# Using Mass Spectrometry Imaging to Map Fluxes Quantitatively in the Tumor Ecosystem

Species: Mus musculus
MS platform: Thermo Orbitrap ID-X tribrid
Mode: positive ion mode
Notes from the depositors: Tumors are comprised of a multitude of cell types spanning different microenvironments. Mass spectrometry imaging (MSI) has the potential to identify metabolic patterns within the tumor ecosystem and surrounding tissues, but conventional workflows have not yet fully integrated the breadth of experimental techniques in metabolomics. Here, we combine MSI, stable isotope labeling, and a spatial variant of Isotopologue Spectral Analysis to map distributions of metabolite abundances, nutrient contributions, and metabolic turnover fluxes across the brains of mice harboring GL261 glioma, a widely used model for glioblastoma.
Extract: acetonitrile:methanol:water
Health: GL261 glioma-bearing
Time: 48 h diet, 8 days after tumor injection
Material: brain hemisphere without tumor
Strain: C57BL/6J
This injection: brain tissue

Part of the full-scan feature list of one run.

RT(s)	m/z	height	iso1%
414	187.021	1.1e4	-
414	188.176	1.0e4	-
414	289.053	9.8e3	-
414	132.102	9.6e3	-
414	330.986	9.1e3	-
414	103.075	9.1e3	-
414	89.060	8.3e3	-
414	188.070	8.2e3	-
414	126.022	8.1e3	-
414	393.831	7.2e3	-
414	309.129	7.1e3	-
414	194.117	6.4e3	-
414	160.097	5.8e3	-
414	743.146	5.4e3	-
414	109.076	5.1e3	-
414	141.066	4.7e3	-
414	156.102	4.0e3	-
414	98.060	3.9e3	-
414	542.069	3.8e3	-
416	157.009	1.9e4	-
416	190.107	1.7e4	-
416	638.056	1.6e4	-
416	115.087	1.4e4	-
416	284.053	1.3e4	-
416	604.043	9.9e3	-
416	70.065	8.8e3	-
416	89.023	8.5e3	-
416	170.092	7.7e3	-
416	665.582	7.3e3	-
416	152.055	6.0e3	-
416	302.063	5.4e3	-
416	126.055	4.8e3	-
416	171.149	4.5e3	-
416	112.076	2.5e3	-
418	204.086	3.0e4	12
418	178.993	2.5e4	-
418	198.085	1.2e4	-
418	114.055	5.1e3	-
418	170.117	4.2e3	-
418	127.050	2.8e3	-
418	400.244	2.6e3	-
420	630.071	2.9e4	20
420	202.180	1.8e4	-
420	262.103	1.1e4	-
420	241.049	1.0e4	-
420	121.086	8.5e3	-
420	259.129	7.3e3	-
420	217.032	5.7e3	-
420	172.116	5.4e3	-
420	91.054	4.9e3	-
420	145.985	4.6e3	-
420	118.065	4.5e3	-
420	168.066	3.4e3	-
420	149.060	3.4e3	-
420	365.207	2.2e3	-
422	166.086	1.9e4	-
422	235.092	1.8e4	-
422	319.064	1.6e4	-
422	427.032	1.6e4	-
422	93.040	1.5e4	-
422	336.140	1.3e4	-
422	145.134	1.3e4	-
422	103.131	1.3e4	-
422	114.091	1.1e4	-
422	218.114	1.1e4	-
422	212.043	1.1e4	-
422	137.044	1.1e4	-
422	116.071	8.5e3	-
422	241.031	7.6e3	-
422	625.116	7.0e3	-
422	131.118	6.9e3	-
422	147.113	2.8e3	-
422	290.269	2.7e3	-
424	615.155	1.9e4	19
424	506.998	1.9e4	-
424	697.102	1.4e4	-
424	148.080	1.2e4	-
424	233.067	1.1e4	-
424	314.108	1.1e4	-
424	706.066	9.7e3	-
424	223.119	9.1e3	-
424	350.051	6.1e3	-
424	144.066	5.0e3	-
424	128.071	4.4e3	-
424	262.140	3.4e3	-
424	172.097	2.4e3	-
426	241.130	3.4e4	13
426	490.074	2.7e4	-
426	164.008	1.2e4	-
426	133.074	1.1e4	-
426	148.072	6.3e3	-
426	138.055	6.2e3	-
428	173.477	1.6e4	-
428	106.086	5.1e3	-
428	245.042	4.8e3	-
428	241.126	3.5e3	-
429	146.980	4.9e4	5
429	212.092	4.2e4	-
429	379.936	4.2e4	-
429	116.143	4.1e4	-
